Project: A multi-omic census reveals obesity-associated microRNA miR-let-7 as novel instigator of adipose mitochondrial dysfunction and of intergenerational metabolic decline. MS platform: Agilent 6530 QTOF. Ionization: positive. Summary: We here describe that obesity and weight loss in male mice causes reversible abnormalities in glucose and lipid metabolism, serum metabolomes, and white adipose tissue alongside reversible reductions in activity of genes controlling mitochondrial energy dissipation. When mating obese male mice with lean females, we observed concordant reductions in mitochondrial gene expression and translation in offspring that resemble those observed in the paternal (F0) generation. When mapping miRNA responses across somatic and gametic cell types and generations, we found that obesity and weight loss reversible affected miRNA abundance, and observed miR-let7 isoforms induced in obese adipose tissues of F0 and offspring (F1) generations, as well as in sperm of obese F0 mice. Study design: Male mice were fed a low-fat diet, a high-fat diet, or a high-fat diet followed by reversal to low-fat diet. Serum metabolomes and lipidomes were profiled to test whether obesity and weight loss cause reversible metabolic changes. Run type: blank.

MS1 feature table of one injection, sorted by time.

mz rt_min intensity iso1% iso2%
309.223 5.22 1.3e3 - -
101.078 5.22 8.6e2 - -
673.188 5.22 7.8e2 - -
751.190 5.23 2.5e3 - -
331.210 5.23 1.3e3 - -
879.369 5.23 1.2e3 - -
835.346 5.23 2.3e3 41 -
396.155 5.23 1.0e3 - -
668.200 5.24 1.3e3 - -
744.216 5.24 1.1e3 59 -
677.215 5.24 2.1e3 - -
657.244 5.24 1.6e3 51 -
667.199 5.24 1.2e3 - -
710.200 5.24 1.1e3 - -
585.232 5.25 2.5e3 43 -
685.241 5.25 1.5e3 - -
319.129 5.25 1.4e3 36 -
607.227 5.25 1.4e3 - -
737.187 5.25 1.3e3 48 -
923.393 5.25 1.1e3 - -
811.190 5.25 1.0e3 - -
691.189 5.25 8.0e2 - -
951.318 5.25 7.3e2 - -
89.060 5.25 2.3e3 - -
602.281 5.25 2.1e3 - -
145.122 5.25 1.9e3 - -
307.099 5.25 1.4e3 - -
320.125 5.25 1.2e3 - -
565.175 5.26 1.1e3 - -
923.381 5.26 7.7e2 - -
404.188 5.27 1.3e3 - -
341.145 5.27 1.3e3 - -
426.722 5.27 7.4e2 - -
431.130 5.28 2.7e3 - -
351.127 5.28 2.3e3 - -
701.271 5.28 1.1e3 44 -
651.248 5.28 9.1e2 - -
694.142 5.28 8.3e2 - -
855.219 5.28 7.8e2 - -
356.125 5.28 7.6e2 - -
